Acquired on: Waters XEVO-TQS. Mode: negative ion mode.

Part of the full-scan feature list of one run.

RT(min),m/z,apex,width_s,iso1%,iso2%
7.40,150.829,1.4e6,13,-,-
7.40,392.305,1.3e6,21,-,-
7.44,206.143,1.1e7,69,-,-
7.44,132.902,1.1e7,21,-,-
7.44,133.158,1.0e7,21,-,-
7.44,132.966,8.8e6,21,-,-
7.44,132.838,7.9e6,26,-,-
7.44,133.094,7.8e6,32,-,-
7.44,132.774,7.7e6,29,-,-
7.44,132.710,6.3e6,29,-,-
7.44,133.223,6.1e6,21,-,-
7.44,132.646,6.0e6,18,-,-
7.44,132.582,6.0e6,13,-,-
7.44,133.287,5.9e6,16,-,-
7.44,132.518,4.2e6,26,-,-
7.44,141.097,4.0e6,34,-,-
7.44,133.351,3.8e6,16,-,-
7.44,140.649,3.4e6,45,-,-
7.44,292.312,3.3e6,21,-,-
7.44,61.899,3.2e6,32,-,-
7.44,208.128,2.8e6,32,-,-
7.44,164.593,2.7e6,21,-,-
7.44,164.722,2.2e6,47,-,-
7.44,61.451,2.0e6,21,-,-
7.44,295.193,1.9e6,16,-,-
7.44,154.926,1.7e6,26,-,-
7.44,120.930,1.5e6,18,-,-
7.44,172.788,1.4e6,18,-,-
7.44,339.493,1.4e6,18,-,-
7.49,140.841,4.1e6,37,-,-
7.49,217.347,3.6e6,29,-,-
7.49,62.155,3.4e6,34,-,-
7.49,141.289,3.0e6,24,-,-
7.49,140.521,2.8e6,42,-,-
7.49,203.198,2.5e6,29,-,-
7.49,164.529,2.2e6,29,-,-
7.49,204.991,2.0e6,26,-,-
7.49,296.410,1.8e6,18,-,-
7.49,392.497,1.6e6,26,-,-
7.49,115.360,1.6e6,24,-,-
7.53,203.262,5.9e6,32,-,-
7.53,61.963,4.0e6,32,-,-
7.53,164.850,3.7e6,32,-,-
7.53,61.771,3.6e6,40,-,-
7.53,61.515,2.9e6,24,-,-
7.53,283.670,2.4e6,24,-,-
7.53,205.183,2.1e6,34,-,-
7.53,164.465,1.8e6,11,-,-
7.53,136.872,1.4e6,21,-,-
7.57,254.926,7.8e6,47,-,-
7.57,283.414,5.4e6,50,-,-
7.57,62.027,4.0e6,24,-,-
7.57,165.042,3.6e6,18,-,-
7.57,62.091,3.5e6,40,-,-
7.57,255.566,2.7e6,37,-,-
7.57,164.658,2.6e6,29,-,-
7.57,61.643,2.5e6,42,-,-
7.57,449.981,1.8e6,18,-,-
7.57,178.614,1.8e6,26,-,-
7.57,204.735,1.7e6,18,-,-
7.57,132.390,1.7e6,21,-,-
7.57,141.353,1.2e6,21,-,-
7.62,61.707,3.8e6,32,-,-
7.62,165.170,3.4e6,29,-,-
7.62,339.109,3.1e6,34,-,-
7.62,172.660,3.0e6,11,-,-
7.62,165.298,2.1e6,21,-,-
7.62,206.335,1.7e6,29,-,-
7.62,284.438,1.1e6,21,-,-
7.66,164.786,4.1e6,37,-,-
7.66,62.219,3.3e6,40,-,-
7.66,179.254,1.8e6,18,-,-
7.66,383.407,1.7e6,29,-,-
7.70,174.837,1.1e7,24,-,-
7.70,94.936,3.3e6,40,-,-
7.70,134.759,2.9e6,29,-,-
7.70,312.286,2.7e6,47,-,-
7.70,119.073,2.2e6,21,-,-
7.75,174.965,1.2e7,11,-,-
7.75,174.709,9.4e6,29,-,-
7.75,174.773,9.2e6,11,-,-
7.75,174.901,8.8e6,32,-,-
7.75,174.645,8.6e6,13,-,-
7.75,175.093,8.0e6,11,-,-
7.75,174.581,7.3e6,26,-,-
7.75,194.940,7.3e6,13,-,-
7.75,195.004,7.3e6,13,-,-
7.75,194.812,7.3e6,11,-,-
7.75,325.217,4.9e6,34,-,-
7.75,174.389,4.7e6,11,-,-
7.75,252.685,3.6e6,11,-,-
7.75,292.249,2.9e6,13,-,-
7.75,312.158,2.8e6,13,-,-
7.75,450.237,1.9e6,21,-,-
7.75,339.429,1.8e6,16,-,-
7.75,211.265,1.5e6,26,-,-
7.79,194.748,6.4e6,32,-,-
7.79,194.491,4.5e6,26,-,-
7.79,94.424,1.9e6,24,-,-
7.84,134.951,2.8e6,21,-,-
7.84,135.015,2.6e6,21,-,-
7.84,338.725,2.5e6,34,-,-
7.84,118.881,2.4e6,26,-,-
7.84,94.552,2.3e6,37,-,-
7.88,297.050,3.2e6,58,-,-
7.92,173.044,9.4e6,11,-,-
7.97,175.029,6.5e6,21,-,-
7.97,149.036,3.8e6,21,-,-
7.97,314.654,3.1e6,24,-,-
7.97,305.564,2.4e6,16,-,-
7.97,314.975,2.0e6,32,-,-
7.97,127.909,1.8e6,24,-,-
8.01,176.438,1.1e7,8,-,-
8.01,236.617,1.1e7,16,-,-
8.01,115.296,1.1e7,18,-,-
8.01,177.206,1.1e7,8,-,-
8.01,78.354,9.3e6,13,-,-
8.01,79.314,8.9e6,8,-,-
8.01,194.684,7.8e6,16,-,-
8.01,194.812,7.8e6,11,-,-
8.01,195.068,7.5e6,13,-,-
8.01,194.940,7.4e6,11,-,-
8.01,194.876,6.5e6,13,-,-
8.01,194.619,6.2e6,16,-,-
8.01,207.872,5.7e6,24,-,-
8.01,296.858,5.6e6,21,-,-
8.01,296.730,5.5e6,16,-,-
8.01,195.132,5.4e6,32,-,-
8.01,294.873,5.0e6,18,-,-
8.01,194.555,5.0e6,16,-,-
8.01,195.196,4.6e6,34,-,-
8.01,254.606,4.4e6,24,-,-
8.01,296.538,4.2e6,29,-,-
8.01,293.017,3.8e6,42,-,-
8.01,254.542,3.7e6,18,-,-
8.01,194.427,3.5e6,29,-,-
8.01,203.198,3.1e6,18,-,-
8.01,314.398,2.9e6,55,-,-
8.01,292.953,2.8e6,32,-,-
8.01,218.627,2.1e6,16,-,-
8.06,207.039,1.1e7,18,-,-
8.06,214.594,8.9e6,26,-,-
8.06,206.207,7.1e6,63,-,-
8.06,207.296,6.4e6,13,-,-
8.06,294.361,6.2e6,13,-,-
8.06,174.965,6.1e6,18,-,-
8.06,292.633,5.6e6,16,-,-
8.06,292.569,5.1e6,18,-,-
8.06,292.825,5.0e6,13,-,-
8.06,292.697,5.0e6,58,-,-
8.06,294.297,3.8e6,76,-,-
8.06,207.552,3.8e6,61,-,-
8.06,292.889,3.7e6,42,-,-
8.06,314.462,3.6e6,13,-,-
8.06,292.505,3.6e6,16,-,-
8.06,314.526,3.6e6,32,-,-
8.06,314.782,3.6e6,16,-,-
8.06,294.233,3.2e6,40,-,-
8.06,314.847,2.7e6,26,-,-
8.06,301.723,2.7e6,21,-,-
8.06,213.249,2.5e6,24,-,-
8.06,305.500,2.4e6,18,-,-
8.06,314.334,2.3e6,18,-,-
8.06,293.081,2.2e6,16,-,-
8.06,325.537,2.0e6,13,-,-
8.06,394.610,1.8e6,13,-,-
8.06,295.193,1.8e6,40,-,-
8.10,179.190,2.3e6,71,-,-
8.14,117.345,5.5e6,18,-,-
8.14,211.009,4.0e6,13,-,-
8.19,303.195,2.1e6,37,-,-
8.23,211.073,6.3e6,29,-,-
8.23,198.973,5.4e6,8,-,-
8.23,210.817,4.8e6,18,-,-
8.23,198.781,4.3e6,18,-,-
8.23,210.945,3.9e6,34,-,-
8.23,210.881,3.9e6,26,-,-
8.23,211.137,3.0e6,24,-,-
8.23,210.753,2.7e6,21,-,-
8.23,132.774,2.0e6,47,-,-
8.23,140.585,1.8e6,18,-,-
8.23,154.542,1.4e6,21,-,-
8.28,310.493,3.2e6,26,-,-
8.28,312.862,2.8e6,45,-,-
8.28,178.678,2.7e6,66,-,-
8.28,141.161,2.6e6,21,-,-
8.28,312.542,2.6e6,21,-,-
8.28,132.646,2.3e6,47,-,-
8.28,305.436,2.1e6,26,-,-
8.28,154.734,1.5e6,13,-,-
8.32,110.878,3.9e6,13,-,-
8.32,110.750,3.8e6,11,-,-
8.32,111.198,3.7e6,13,-,-
8.32,172.596,3.2e6,13,-,-
8.32,132.838,2.7e6,29,-,-
8.32,111.006,2.7e6,11,-,-
8.32,111.070,2.4e6,18,-,-
8.32,172.468,2.4e6,76,-,-
8.32,110.686,2.4e6,11,-,-
8.32,478.211,1.8e6,37,-,-
8.32,478.403,1.4e6,16,-,-
8.36,191.418,8.4e6,13,-,-
8.36,191.867,6.1e6,8,-,-
8.36,191.931,4.3e6,16,-,-
8.36,191.995,3.6e6,18,-,-
8.36,192.059,3.6e6,16,-,-
8.36,192.123,3.5e6,13,-,-
8.36,111.134,3.5e6,11,-,-
8.36,110.942,3.2e6,13,-,-
8.36,191.482,3.1e6,16,-,-
8.36,192.187,2.8e6,16,-,-
8.36,191.739,2.7e6,16,-,-
8.36,164.465,1.8e6,42,-,-
8.36,256.270,1.6e6,16,-,-
8.36,450.237,1.5e6,18,-,-
8.41,296.666,4.4e6,11,-,-
8.41,296.474,3.5e6,8,-,-
8.41,132.902,3.3e6,55,-,-
8.41,296.346,2.8e6,13,-,-
8.41,150.957,2.4e6,18,-,-
8.41,312.350,2.1e6,47,-,-
8.41,297.306,1.7e6,29,-,-
8.41,450.045,1.1e6,21,-,-
8.45,297.114,3.3e6,42,-,-
8.45,297.242,3.0e6,11,-,-
8.45,133.094,3.0e6,40,-,-
8.45,133.158,2.8e6,32,-,-
8.45,303.644,2.5e6,58,-,-
8.45,303.964,1.7e6,21,-,-
8.45,140.521,1.5e6,16,-,-
8.50,256.078,1.6e6,18,-,-
8.50,133.287,1.5e6,26,-,-
8.50,314.462,1.2e6,18,-,-
8.54,164.850,4.3e6,34,-,-
8.54,164.722,3.4e6,21,-,-
8.54,164.529,2.9e6,55,-,-
8.58,204.287,3.1e6,40,-,-
8.58,314.782,1.7e6,37,-,-
8.58,132.582,1.6e6,37,-,-
8.58,210.945,1.5e6,21,-,-
8.58,127.973,1.4e6,66,-,-
8.63,164.914,2.8e6,34,-,-
8.63,154.990,2.7e6,18,-,-
8.63,165.106,2.2e6,71,-,-
8.63,178.678,1.8e6,16,-,-
8.63,283.670,1.8e6,11,-,-
8.63,141.289,1.5e6,32,-,-
8.63,293.081,1.4e6,42,-,-
8.63,127.588,1.4e6,34,-,-
8.67,164.593,2.9e6,37,-,-
8.67,165.298,2.6e6,29,-,-
8.67,136.680,2.4e6,18,-,-
8.67,137.000,1.9e6,37,-,-
8.67,303.323,1.8e6,34,-,-
8.71,164.978,4.2e6,13,-,-
8.71,165.042,2.6e6,47,-,-
8.71,195.260,2.1e6,29,-,-
8.71,136.872,2.1e6,24,-,-
8.71,209.088,1.6e6,21,-,-
8.71,213.185,1.6e6,32,-,-
8.71,232.519,1.5e6,24,-,-
8.76,164.786,3.3e6,58,-,-
8.76,172.532,3.0e6,21,-,-
8.76,165.170,2.7e6,42,-,-
8.76,165.234,2.7e6,50,-,-
8.76,194.427,2.2e6,32,-,-
8.76,305.372,2.0e6,26,-,-
8.76,250.701,2.0e6,24,-,-
8.76,154.478,1.6e6,45,-,-
8.76,197.052,1.6e6,26,-,-
8.76,96.473,1.3e6,13,-,-
8.76,449.981,1.2e6,24,-,-
8.76,135.015,1.1e6,13,-,-
8.80,173.108,3.5e6,34,-,-
8.80,312.414,2.7e6,45,-,-
8.80,210.881,1.7e6,18,-,-
8.80,252.941,1.4e6,24,-,-
8.80,140.457,1.1e6,21,-,-
8.85,118.753,2.5e6,29,-,-
8.85,154.734,2.2e6,63,-,-
8.85,305.564,1.9e6,34,-,-
8.85,301.787,1.7e6,18,-,-
8.85,127.652,1.4e6,26,-,-
8.85,208.832,1.4e6,16,-,-
8.85,96.537,1.3e6,13,-,-
8.85,232.455,1.1e6,24,-,-
8.89,172.660,3.4e6,87,-,-
8.89,172.852,3.0e6,61,-,-
8.89,312.734,2.4e6,26,-,-
8.89,154.926,2.2e6,47,-,-
8.89,155.054,2.1e6,66,-,-
8.89,119.265,2.1e6,21,-,-
8.89,128.037,1.7e6,16,-,-
8.89,312.542,1.6e6,24,-,-
8.89,232.903,1.5e6,40,-,-
8.89,209.152,1.4e6,18,-,-
8.93,172.916,3.4e6,55,-,-
8.93,173.300,2.0e6,21,-,-
8.93,312.094,1.2e6,16,-,-
8.98,172.980,3.1e6,71,-,-
9.02,172.724,3.1e6,66,-,-
9.02,214.274,2.8e6,45,-,-
9.02,294.425,1.8e6,47,-,-
9.02,264.721,1.3e6,16,-,-
9.02,196.476,1.1e6,13,-,-
9.07,173.044,3.4e6,79,-,-
9.07,303.772,2.8e6,24,-,-
9.07,294.361,2.0e6,34,-,-
9.07,154.542,1.4e6,18,-,-
9.07,450.942,1.4e6,18,-,-
9.07,215.170,1.4e6,26,-,-
9.07,208.768,1.3e6,21,-,-
9.07,207.424,1.3e6,29,-,-
9.11,136.744,2.4e6,37,-,-
9.11,173.236,1.8e6,87,-,-
9.11,127.781,1.8e6,32,-,-
9.11,232.839,1.4e6,34,-,-
9.15,127.845,2.2e6,18,-,-
9.15,478.659,1.6e6,16,-,-
9.15,303.964,1.1e6,21,-,-
9.20,94.872,6.3e6,111,-,-
9.20,196.924,2.5e6,45,-,-
9.20,154.798,2.4e6,26,-,-
9.20,118.689,1.7e6,11,-,-
9.24,95.256,3.8e6,53,-,-
9.24,196.988,1.9e6,40,-,-
9.24,207.936,1.8e6,18,-,-
9.24,293.145,1.8e6,21,-,-
9.24,118.561,1.8e6,63,-,-
9.24,292.697,1.6e6,42,-,-
9.29,94.552,4.8e6,124,-,-
9.29,172.788,3.6e6,87,-,-
9.29,154.862,2.1e6,55,-,-
9.29,140.521,1.8e6,29,-,-
9.29,155.182,1.6e6,16,-,-
9.29,126.180,1.5e6,34,-,-
9.29,292.377,1.2e6,26,-,-
9.29,216.386,1.1e6,16,-,-
9.29,297.562,1.1e6,40,-,-
9.33,146.795,2.1e6,18,-,-
9.33,340.325,1.2e6,24,-,-
9.37,95.128,5.4e6,105,-,-
9.37,118.625,2.4e6,45,-,-
9.37,292.441,1.1e6,21,-,-
9.37,209.024,1.1e6,24,-,-
9.37,146.923,1.0e6,21,-,-
9.42,114.336,4.0e6,18,-,-
9.42,119.265,2.0e6,18,-,-
9.46,312.670,1.7e6,18,-,-
9.46,303.451,1.7e6,18,-,-
9.50,94.936,7.7e6,42,-,-
9.50,95.000,7.3e6,119,-,-
9.50,94.808,5.5e6,92,-,-
9.50,76.689,2.4e6,26,-,-
9.50,141.289,2.0e6,32,-,-
9.50,76.881,1.9e6,50,-,-
9.50,632.348,1.3e6,21,-,-
9.50,265.361,1.1e6,29,-,-
9.55,95.064,6.7e6,113,-,-
9.55,94.744,6.4e6,71,-,-
9.55,94.488,4.2e6,84,-,-
9.55,119.009,2.8e6,113,-,-
9.55,123.363,1.2e6,21,-,-
9.64,303.708,1.4e6,24,-,-
9.64,134.695,1.4e6,26,-,-
9.64,296.474,1.2e6,32,-,-
9.68,94.680,5.9e6,71,-,-
9.68,95.192,5.7e6,121,-,-
9.68,118.881,2.5e6,29,-,-
9.68,216.963,2.2e6,18,-,-
9.68,76.625,1.8e6,45,-,-
9.68,264.785,1.5e6,24,-,-
9.68,146.859,1.1e6,29,-,-
9.72,94.424,2.7e6,129,-,-
9.72,196.796,2.0e6,71,-,-
9.77,94.616,5.2e6,108,-,-
9.77,77.073,2.1e6,29,-,-
9.77,312.798,1.7e6,24,-,-
9.77,213.121,1.6e6,32,-,-
9.81,207.616,1.7e6,37,-,-
9.81,214.338,1.3e6,29,-,-
9.86,119.137,2.5e6,63,-,-
9.86,312.990,2.0e6,40,-,-
9.86,313.182,1.2e6,18,-,-
9.90,95.320,2.6e6,63,-,-
9.90,76.561,2.0e6,55,-,-
9.90,140.585,1.9e6,116,-,-
9.90,341.029,1.5e6,26,-,-
9.94,312.862,2.7e6,21,-,-
9.94,123.363,1.9e6,37,-,-
9.94,264.977,1.4e6,24,-,-
9.99,312.542,2.8e6,69,-,-
9.99,341.413,1.7e6,21,-,-
10.03,241.098,2.6e6,16,-,-
10.03,227.142,2.5e6,24,-,-
10.03,179.959,2.3e6,34,-,-
10.08,118.689,2.7e6,71,-,-
10.08,280.981,1.9e6,42,-,-
10.08,226.886,1.7e6,42,-,-
10.12,340.453,2.5e6,53,-,-
